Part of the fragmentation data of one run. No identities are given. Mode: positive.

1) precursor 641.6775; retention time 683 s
m/z|int
99.0844|3
117.0949|5
359.2207|3
380.2520|3
395.2538|4
409.2645|4
419.2612|3
431.2723|4
432.2766|3
439.2777|3
453.2948|3
460.2977|3
461.2956|4
467.3027|5
475.2929|3
482.3150|3
489.3245|4
490.3168|3
496.3336|5
497.3148|3
504.3205|3
540.3514|4
541.3516|4
548.3509|3
563.3618|3
638.1742|3
639.3914|3
641.6771|100

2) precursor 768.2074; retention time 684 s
m/z|int
99.0858|50
115.0803|46
117.0956|100
157.1256|58
175.1367|72
186.1270|47
380.2490|50
389.2529|64
409.2745|49
417.2661|48
446.2846|71
447.2947|72
467.3092|55
475.3103|51
496.3332|54
504.3275|72
505.3356|69
525.3543|44
533.3455|57
562.3715|44
563.3791|50
621.4235|61
679.4572|63
695.4567|44
721.1616|61
737.5046|52
753.4963|69
765.1844|48

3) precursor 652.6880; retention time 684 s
m/z|int
117.0954|4
133.0918|4
175.1354|3
177.1154|3
186.1281|3
226.9515|3
380.2469|4
393.2130|4
409.2702|3
431.2830|6
438.2942|9
447.2929|5
467.3091|4
475.3053|4
489.3228|3
496.3288|4
496.8300|4
505.3341|4
525.3546|3
547.3559|3
554.3805|4
556.3591|3
563.3685|3
583.3982|4
612.4158|3
621.4146|3
650.4268|3
652.6871|100

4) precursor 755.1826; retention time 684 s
m/z|int
117.0955|4
175.1370|4
389.2530|4
395.2516|5
409.2654|4
409.7709|3
419.2648|3
424.2738|6
438.2891|6
447.2942|5
453.2968|5
467.3102|4
482.3168|5
482.8187|3
496.3300|3
505.3374|4
511.3370|4
525.3538|3
540.3582|3
569.3771|3
621.4225|3
679.4570|4
706.1525|7
706.4835|8
706.8190|5
709.4700|4
737.5022|5
755.1848|100

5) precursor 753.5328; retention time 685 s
m/z|int
117.0960|59
157.1256|44
175.1368|47
233.1775|36
395.2540|60
419.2635|44
424.2726|57
438.2898|40
447.2935|42
453.2936|42
467.3118|45
477.3039|38
482.3170|49
496.3346|39
505.3378|37
540.3597|45
569.3747|38
621.4200|39
651.4285|38
679.4590|42
706.1497|62
706.4863|93
706.8220|61
709.4678|46
737.5033|54
750.1740|51
750.5150|100
750.8456|58

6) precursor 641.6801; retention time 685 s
m/z|int
117.0953|4
157.1267|3
357.2331|3
374.2341|3
389.2464|3
402.2611|4
409.2675|5
425.2660|3
431.2776|4
438.2920|3
447.2870|5
453.2955|3
460.3012|3
460.8077|3
467.3144|4
489.3173|4
490.3149|3
496.3320|6
504.3322|3
505.3297|3
519.3400|3
525.3552|5
554.3749|3
554.8668|3
569.3817|3
583.3965|3
639.3970|3
641.6809|100

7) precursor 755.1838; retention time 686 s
m/z|int
117.0959|6
175.1364|3
389.2507|4
395.2538|3
409.2687|5
419.2612|4
424.2736|4
438.2895|5
447.2930|5
453.2955|5
453.7986|3
467.3108|5
477.3033|3
482.3146|5
496.3307|5
496.8333|3
505.3361|4
511.3342|6
540.3605|4
569.3806|3
621.4201|3
679.4605|4
706.1486|6
706.4863|6
706.8220|4
709.4700|4
737.5013|4
755.1848|100

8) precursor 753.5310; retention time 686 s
m/z|int
117.0956|63
175.1359|52
380.2470|43
389.2531|49
419.2601|40
424.2752|45
438.2887|51
447.2924|64
453.2938|57
467.3096|41
477.3046|40
482.3145|60
496.3332|61
505.3356|48
511.3363|54
525.3549|40
540.3589|44
563.3769|50
621.4185|60
651.4307|39
679.4598|49
706.1532|80
706.4860|100
706.8197|74
709.4749|46
737.5057|61
750.1815|41
750.5102|69

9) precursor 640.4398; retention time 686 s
m/z|int
99.0846|61
117.0954|96
157.1286|74
175.1356|65
373.2342|62
389.2501|96
409.2698|90
438.2890|64
447.2867|76
460.3030|97
463.2882|71
467.3130|100
482.3111|62
489.3241|69
496.3374|90
505.3256|60
525.3497|97
526.3536|65
534.3368|66
541.3512|61
547.3691|74
554.3725|88
581.3517|67
583.3992|64
599.3829|60
621.4117|71
637.4237|65
638.1782|60

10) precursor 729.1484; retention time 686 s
m/z|int
87.0505|2
117.0953|3
157.1265|2
489.3211|3
706.1511|100
706.4861|99
706.8194|69
707.1532|39
707.4904|18
707.8196|6
710.9747|4
711.2272|4
711.4741|4
711.7354|2
725.1663|2
725.4930|17
725.8303|20
726.1652|13
726.5015|8
726.8316|4
727.4720|5

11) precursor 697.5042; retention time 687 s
m/z|int
99.0860|32
108.0903|37
115.0789|41
117.0957|90
157.1262|53
175.1370|95
186.1278|32
233.1769|52
313.2009|33
380.2475|53
389.2515|73
409.2703|91
409.7670|29
438.2880|96
447.2930|100
467.3111|94
467.8101|32
496.3335|57
496.8357|40
505.3343|93
525.3535|52
554.3660|49
563.3776|83
621.4210|71
678.2028|30
678.4562|33
679.4593|55
695.4728|39

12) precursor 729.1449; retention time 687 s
m/z|int
117.0940|2
175.1361|2
706.1460|92
706.4816|100
706.5551|3
706.8160|53
707.1515|29
707.4865|13
707.8201|5
711.2203|3
711.4738|3
711.7292|2
725.4896|18
725.8291|30
726.1607|17
726.4969|9
726.8292|4
727.4702|6

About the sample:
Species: Mus musculus
Acquired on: impact
Preparation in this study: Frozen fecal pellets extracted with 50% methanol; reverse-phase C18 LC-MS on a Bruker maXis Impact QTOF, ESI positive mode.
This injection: health: Chagas disease (infected); method: LC-MS C18 positive ESI, maXis Impact; time: day 49 post-infection; latitude and longitude as deposited: 32.84 N, 117.26 W; material: feces; extract: 50% methanol; infection phase: post; treatment: Trypanosoma cruzi infection (CL+Luc)
Tags: Chagas, fecal, Trypanosoma cruzi
Repository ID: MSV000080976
